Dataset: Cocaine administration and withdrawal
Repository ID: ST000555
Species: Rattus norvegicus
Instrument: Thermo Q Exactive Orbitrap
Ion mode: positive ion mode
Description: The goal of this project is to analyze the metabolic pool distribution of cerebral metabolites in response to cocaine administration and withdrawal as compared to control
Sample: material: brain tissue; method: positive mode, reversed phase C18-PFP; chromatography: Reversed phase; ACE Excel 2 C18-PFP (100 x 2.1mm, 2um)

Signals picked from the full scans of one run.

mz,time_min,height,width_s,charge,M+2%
770.8,3.24,8.3e4,3,-,-
313.2,3.24,4.1e4,2,-,-
697.9,3.24,4.1e4,4,-,-
495.2,3.25,4.5e4,2,-,-
496.2,3.25,3.7e4,3,-,-
687.9,3.25,3.2e4,4,-,-
719.1,3.25,3.1e4,6,-,-
775.6,3.25,3.0e4,4,-,-
704.7,3.25,2.8e4,5,-,-
143.2,3.26,3.3e4,34,-,-
747.4,3.26,3.1e4,5,-,-
823.5,3.26,2.6e4,4,-,-
315.2,3.27,5.6e4,2,-,-
550.3,3.27,3.1e4,4,-,-
669.1,3.27,2.9e4,4,-,-
316.2,3.27,3.5e4,2,-,-
638.3,3.27,3.3e4,3,-,-
334.2,3.29,3.8e4,2,-,-
194.1,3.29,8.3e4,3,-,-
547.0,3.29,5.9e4,3,-,-
177.0,3.29,4.9e4,8,-,-
193.4,3.29,3.7e4,3,-,-
328.3,3.29,2.9e4,3,-,-
192.2,3.30,7.7e4,3,-,-
247.2,3.30,3.2e4,3,-,-
291.1,3.30,3.1e4,2,-,-
253.2,3.30,2.9e4,6,-,-
248.1,3.31,7.7e4,2,-,-
213.0,3.31,4.4e4,14,-,-
295.2,3.31,2.8e4,3,-,-
303.3,3.32,6.9e4,3,-,-
218.2,3.33,6.8e4,3,-,-
340.2,3.33,3.1e4,5,-,-
462.4,3.34,3.9e4,2,-,-
393.3,3.34,3.3e4,2,1,-
648.1,3.34,2.6e4,4,1,-
606.7,3.34,4.4e4,2,-,-
831.7,3.34,4.2e4,3,1,-
214.0,3.35,6.8e4,4,-,-
278.0,3.35,3.8e4,3,-,-
150.2,3.36,1.2e5,3,-,-
173.0,3.36,5.5e4,31,-,-
280.2,3.36,4.9e4,3,-,-
682.4,3.36,3.3e4,3,-,-
876.8,3.36,7.4e4,2,-,-
350.3,3.36,4.0e4,3,1,-
702.8,3.36,3.4e4,4,-,-
683.4,3.36,2.7e4,3,-,-
197.1,3.37,1.1e5,4,-,-
876.1,3.37,7.6e4,2,-,-
701.1,3.37,7.0e4,2,-,-
911.3,3.37,4.5e4,2,-,-
265.2,3.37,4.4e4,3,-,-
708.0,3.37,3.7e4,2,-,-
683.9,3.37,3.5e4,3,-,-
91.2,3.37,3.5e4,99,-,-
594.3,3.37,3.4e4,3,-,-
317.3,3.37,3.1e4,3,-,-
95.4,3.38,4.7e4,5,-,-
378.2,3.38,4.1e4,2,-,-
343.2,3.38,4.1e4,3,-,-
795.3,3.38,2.9e4,2,1,-
860.0,3.38,2.7e4,4,-,-
645.1,3.39,5.5e4,2,-,-
639.3,3.39,3.8e4,1,-,-
313.2,3.39,1.2e5,2,1,-
376.2,3.39,3.3e4,2,-,-
546.8,3.41,7.3e4,2,1,-
478.9,3.41,4.0e4,2,-,-
144.3,3.41,3.7e4,20,-,-
760.0,3.41,3.1e4,3,1,-
184.2,3.42,9.6e4,2,-,-
119.1,3.42,4.7e4,51,-,-
791.2,3.42,4.5e4,3,-,-
292.2,3.42,3.5e4,3,-,-
817.0,3.42,3.3e4,1,-,-
828.3,3.42,3.0e4,4,1,-
461.9,3.42,2.8e4,3,1,-
939.1,3.42,5.6e4,3,1,-
244.1,3.42,5.5e4,3,-,-
355.1,3.42,3.3e4,3,-,-
95.8,3.43,9.9e4,10,-,-
726.4,3.43,2.7e4,2,-,-
469.1,3.44,6.9e4,3,-,-
377.2,3.44,6.9e4,2,-,-
372.3,3.44,5.8e4,2,1,-
817.6,3.44,5.7e4,2,-,-
952.6,3.44,5.2e4,2,-,-
901.2,3.44,7.3e4,2,1,-
128.2,3.44,3.0e4,32,-,-
328.2,3.45,3.6e4,4,-,-
638.4,3.45,3.1e4,3,-,-
942.0,3.45,2.6e4,3,-,-
669.7,3.46,2.7e4,2,-,-
725.5,3.46,7.0e4,3,-,-
208.2,3.46,4.8e4,3,-,-
258.1,3.46,4.6e4,4,-,-
327.0,3.47,4.4e4,2,-,-
804.9,3.47,2.7e4,2,-,-
870.4,3.48,7.9e4,2,-,-
352.2,3.48,5.6e4,2,-,-
318.2,3.48,3.3e4,4,-,-
309.5,3.48,5.9e4,2,-,-
570.9,3.48,4.2e4,3,-,-
658.5,3.48,4.2e4,1,-,-
940.4,3.48,3.3e4,5,-,-
608.8,3.48,3.1e4,3,-,-
424.2,3.49,6.0e4,3,-,-
425.2,3.49,5.1e4,4,-,-
450.9,3.49,4.6e4,3,-,-
310.8,3.49,4.2e4,3,-,-
613.0,3.49,4.1e4,2,-,-
437.9,3.49,3.2e4,3,-,-
850.4,3.50,8.2e4,2,-,-
311.9,3.50,7.1e4,3,-,-
447.8,3.50,6.7e4,4,-,-
737.2,3.50,6.6e4,3,-,-
724.8,3.50,6.3e4,2,1,-
133.2,3.50,5.9e4,5,-,-
241.1,3.50,5.6e4,4,-,-
738.1,3.50,5.4e4,2,-,-
599.7,3.50,4.2e4,2,-,-
269.1,3.50,4.2e4,3,-,-
966.4,3.50,4.1e4,3,-,-
417.2,3.50,3.4e4,4,-,-
610.0,3.50,3.3e4,2,-,-
716.1,3.50,2.9e4,4,-,-
735.8,3.50,2.9e4,3,-,-
587.1,3.50,2.8e4,5,-,-
713.6,3.50,2.7e4,3,-,-
359.4,3.50,1.1e5,2,-,-
179.3,3.50,1.1e5,4,-,-
270.0,3.50,8.3e4,2,-,-
315.1,3.50,8.2e4,4,-,-
603.8,3.50,7.9e4,2,-,-
579.0,3.50,7.7e4,2,-,-
593.2,3.50,7.5e4,2,-,-
331.1,3.50,6.2e4,3,-,-
580.1,3.50,6.0e4,2,1,-
605.8,3.50,5.9e4,2,-,-
708.5,3.50,5.8e4,5,-,-
606.8,3.50,5.5e4,2,-,-
767.7,3.50,5.2e4,2,-,-
271.1,3.50,5.1e4,2,-,-
240.2,3.50,4.8e4,3,-,-
426.3,3.50,4.6e4,3,-,-
316.0,3.50,4.5e4,4,-,-
879.0,3.50,4.3e4,2,-,-
314.2,3.50,4.1e4,5,-,-
582.2,3.50,3.4e4,2,1,-
819.1,3.50,2.9e4,4,-,-
347.0,3.50,2.9e4,2,-,-
339.5,3.50,2.7e4,4,-,-
445.9,3.51,1.1e5,3,-,-
134.2,3.51,1.1e5,3,-,-
255.2,3.51,1.0e5,2,-,-
250.0,3.51,9.7e4,2,-,-
602.8,3.51,9.1e4,3,-,-
423.2,3.51,8.9e4,3,-,-
446.9,3.51,7.7e4,3,-,-
415.2,3.51,6.8e4,3,-,-
437.0,3.51,5.0e4,3,-,-
416.3,3.51,4.6e4,3,-,-
435.0,3.51,4.3e4,2,-,-
746.6,3.51,4.3e4,4,-,-
468.8,3.51,3.9e4,3,-,-
953.1,3.51,3.7e4,2,-,-
298.2,3.51,3.7e4,6,-,-
242.1,3.51,3.4e4,2,-,-
702.9,3.51,3.4e4,2,-,-
904.7,3.51,3.4e4,2,-,-
854.6,3.51,3.1e4,3,1,-
419.2,3.51,2.8e4,4,-,-
333.2,3.51,2.8e4,3,-,-
376.4,3.52,8.5e4,4,-,-
314.7,3.52,6.7e4,3,-,-
427.2,3.52,5.1e4,3,-,-
89.2,3.52,4.3e4,46,-,-
297.1,3.52,3.9e4,5,-,-
589.1,3.52,3.7e4,4,-,-
610.9,3.52,3.7e4,3,-,-
219.1,3.52,3.7e4,8,-,-
215.1,3.52,3.5e4,4,-,-
256.1,3.52,3.4e4,3,-,-
810.8,3.52,3.4e4,2,-,-
592.2,3.52,3.0e4,2,-,-
282.3,3.52,2.7e4,6,-,-
977.9,3.52,2.6e4,3,-,-
296.1,3.52,2.6e4,6,-,-
289.2,3.52,4.5e4,6,-,-
297.9,3.52,4.4e4,4,-,-
117.2,3.52,4.2e4,5,-,-
894.0,3.52,3.9e4,2,1,-
809.8,3.52,3.7e4,2,-,-
350.1,3.52,3.3e4,3,-,-
636.0,3.52,2.7e4,2,-,-
99.2,3.53,3.5e4,13,-,-
260.1,3.54,8.2e4,2,-,-
711.1,3.54,4.9e4,2,-,-
330.1,3.54,4.1e4,9,-,-
682.3,3.54,3.0e4,2,-,-
913.1,3.54,2.9e4,3,-,-
719.5,3.54,8.4e4,2,1,-
218.0,3.54,7.3e4,6,-,-
214.0,3.54,6.9e4,3,-,-
710.4,3.54,5.9e4,2,-,-
140.2,3.54,3.1e4,2,-,-
834.8,3.55,1.1e5,3,1,-
718.9,3.55,9.5e4,4,-,-
348.9,3.55,8.2e4,3,-,-
834.2,3.55,7.8e4,2,-,-
696.4,3.55,7.4e4,2,1,-
810.2,3.55,4.1e4,2,-,-
348.6,3.56,6.3e4,3,-,-
895.7,3.56,3.1e4,2,-,-
666.7,3.56,9.6e4,3,-,-
876.9,3.56,7.6e4,2,1,-
888.6,3.56,4.6e4,4,-,-
329.3,3.56,3.5e4,11,-,-
390.3,3.57,8.9e4,2,-,-
618.7,3.57,5.6e4,2,-,-
416.3,3.57,4.7e4,2,-,-
399.2,3.57,4.6e4,2,1,-
391.2,3.57,4.5e4,3,-,-
700.1,3.57,4.1e4,4,-,-
610.6,3.58,6.5e4,2,-,-
712.0,3.58,5.1e4,4,1,-
261.2,3.58,3.6e4,3,-,-
621.3,3.58,3.7e4,2,1,-
378.1,3.58,3.6e4,2,-,-
392.4,3.58,3.4e4,2,-,-
636.6,3.58,2.8e4,3,-,-
208.1,3.59,3.8e4,6,-,-
908.4,3.59,3.0e4,3,1,-
824.6,3.60,4.0e4,3,-,-
347.3,3.60,3.0e4,3,-,-
343.2,3.60,8.7e4,2,-,-
306.2,3.60,6.7e4,3,-,-
372.2,3.60,5.0e4,3,1,-
344.3,3.60,4.3e4,3,1,-
370.7,3.61,8.9e4,3,-,-
786.7,3.61,6.2e4,4,-,-
304.2,3.61,5.2e4,3,-,-
891.0,3.61,3.2e4,10,-,-
370.9,3.62,1.1e5,3,-,-
740.4,3.62,7.5e4,2,-,-
886.9,3.62,7.0e4,2,1,-
832.1,3.62,4.3e4,2,-,-
898.9,3.62,4.1e4,2,-,-
381.8,3.62,3.8e4,3,-,-
863.4,3.62,3.1e4,3,1,-
379.9,3.63,8.5e4,3,-,-
913.8,3.63,6.9e4,4,-,-
906.2,3.63,4.7e4,4,-,-
369.3,3.63,3.9e4,3,-,-
693.7,3.63,3.8e4,3,1,-
438.2,3.63,3.5e4,3,-,-
889.8,3.63,3.1e4,7,-,-
929.3,3.63,2.9e4,4,-,-
690.9,3.63,8.6e4,3,-,-
95.6,3.63,7.2e4,3,-,-
935.8,3.63,7.0e4,2,1,-
870.5,3.63,3.8e4,5,1,-
421.3,3.63,3.7e4,2,1,-
852.9,3.63,3.6e4,3,1,-
916.3,3.63,3.0e4,4,-,-
932.3,3.63,2.9e4,3,-,-
839.6,3.63,2.8e4,4,1,-
897.1,3.64,4.0e4,3,-,-
748.9,3.64,3.9e4,3,-,-
897.6,3.64,2.9e4,3,-,-
927.0,3.64,2.9e4,8,-,-
624.2,3.64,2.7e4,3,-,-
861.3,3.65,7.1e4,2,1,-
207.0,3.65,3.5e4,12,-,-
717.8,3.65,3.3e4,3,-,-
892.2,3.65,3.2e4,3,1,-
693.2,3.65,3.2e4,2,-,-
682.5,3.66,7.5e4,3,1,-
905.4,3.66,4.0e4,3,-,-
162.0,3.66,5.9e4,19,-,-
518.5,3.66,4.0e4,4,-,-
273.2,3.66,3.8e4,6,-,-
812.9,3.66,3.4e4,5,-,-
394.3,3.67,5.2e4,3,-,-
104.2,3.67,4.1e4,107,-,-
235.1,3.67,3.6e4,3,-,-
345.2,3.68,3.0e4,3,-,-
392.7,3.68,7.0e4,2,-,-
393.4,3.68,4.2e4,2,-,-
384.3,3.68,4.1e4,2,1,-
352.3,3.69,7.1e4,2,1,17
669.2,3.69,5.5e4,4,-,-
461.6,3.69,3.1e4,3,1,-
460.3,3.69,3.0e4,4,-,-
836.3,3.70,1.0e5,3,-,-
540.5,3.70,5.0e4,3,-,-
669.7,3.70,8.8e4,3,-,-
794.5,3.70,3.2e4,9,-,-
877.3,3.70,2.9e4,3,-,-
793.4,3.70,2.7e4,2,-,-
906.5,3.72,5.3e4,3,1,-
912.9,3.72,9.4e4,3,1,-
416.2,3.72,6.5e4,3,-,-
904.7,3.72,6.5e4,2,-,-
121.2,3.72,3.8e4,7,-,-
168.0,3.73,1.1e5,3,-,-
489.9,3.73,1.0e5,2,-,-
312.4,3.73,7.0e4,1,-,-
998.3,3.73,6.8e4,3,-,-
289.9,3.73,5.6e4,3,-,-
297.6,3.73,4.6e4,3,-,-
941.4,3.73,3.7e4,4,1,-
990.5,3.73,3.5e4,5,-,-
904.2,3.73,3.1e4,10,-,-
414.3,3.73,3.0e4,4,-,-
482.4,3.73,2.7e4,3,-,-
172.2,3.74,1.3e5,3,-,-
414.8,3.74,1.1e5,2,-,-
183.1,3.74,1.1e5,4,-,-
429.9,3.74,1.0e5,2,-,-
999.5,3.74,8.8e4,3,-,-
395.6,3.74,8.5e4,3,-,-
359.2,3.74,8.4e4,3,-,-
409.1,3.74,6.8e4,2,1,-
330.2,3.74,6.5e4,3,-,-
828.4,3.74,6.2e4,2,-,-
394.8,3.74,5.6e4,2,1,-
320.5,3.74,5.4e4,3,-,-
363.2,3.74,5.3e4,3,1,-
408.2,3.74,5.0e4,2,-,-
400.0,3.74,5.0e4,2,-,-
864.1,3.74,4.7e4,4,-,-
321.6,3.74,4.2e4,4,-,-
373.2,3.74,4.1e4,2,-,-
394.0,3.74,4.1e4,2,-,-
555.8,3.74,3.8e4,2,-,-
318.2,3.74,3.8e4,2,-,-
943.8,3.74,3.6e4,4,1,-
476.3,3.74,3.6e4,4,-,-
874.2,3.74,3.5e4,7,-,-
467.3,3.74,3.4e4,1,-,-
310.9,3.74,3.4e4,2,-,-
910.7,3.74,3.2e4,3,-,-
846.3,3.74,3.1e4,3,-,-
431.2,3.74,2.8e4,4,-,-
559.4,3.74,2.7e4,3,-,-
298.2,3.74,1.2e5,4,-,-
423.9,3.74,7.6e4,3,-,-
360.2,3.74,7.1e4,3,-,-
399.0,3.74,5.9e4,2,-,-
863.6,3.74,4.6e4,2,-,-
321.1,3.74,4.2e4,2,-,-
374.2,3.74,3.8e4,3,-,-
933.6,3.74,3.3e4,4,1,-
563.7,3.74,3.3e4,3,-,-
383.2,3.74,3.0e4,3,-,-
377.1,3.75,1.1e5,2,-,-
361.2,3.75,9.0e4,3,-,-
379.1,3.75,7.0e4,2,1,-
562.5,3.75,5.2e4,3,-,-
345.2,3.75,4.4e4,2,-,-
362.2,3.75,4.0e4,4,-,-
346.2,3.75,3.7e4,3,-,-
857.9,3.75,3.0e4,2,-,-
990.0,3.75,2.9e4,5,-,-
726.5,3.75,2.8e4,3,-,-
851.2,3.75,2.7e4,5,-,-
835.0,3.75,2.7e4,4,-,-
376.1,3.76,9.6e4,3,-,-
980.6,3.76,3.8e4,3,-,-
963.3,3.76,3.5e4,4,-,-
812.7,3.76,3.2e4,8,-,-
725.8,3.76,3.1e4,4,-,-
717.5,3.76,3.1e4,3,-,-
952.3,3.76,2.9e4,5,-,-
853.2,3.76,2.8e4,5,-,-
831.8,3.76,2.7e4,3,-,-
910.0,3.77,6.1e4,3,-,-
853.9,3.77,5.7e4,3,-,-
960.2,3.77,5.4e4,3,-,-
987.6,3.77,3.4e4,3,1,-
928.3,3.77,3.2e4,3,-,-
804.5,3.77,2.7e4,5,-,-
898.5,3.77,1.1e5,2,1,-
954.9,3.77,7.0e4,3,-,-
375.1,3.77,4.8e4,3,-,-
276.2,3.77,3.8e4,4,-,-
973.9,3.77,3.6e4,3,-,-
695.7,3.77,3.5e4,7,-,-
144.3,3.77,3.5e4,12,-,-
889.9,3.77,3.2e4,4,-,-
962.5,3.77,3.1e4,3,-,-
908.5,3.77,3.0e4,7,-,-
860.6,3.77,2.7e4,5,-,-
832.7,3.78,6.1e4,2,-,-
438.3,3.78,6.1e4,2,-,-
903.2,3.78,5.9e4,3,-,-
212.2,3.78,4.7e4,9,-,-
890.5,3.78,4.3e4,3,-,-
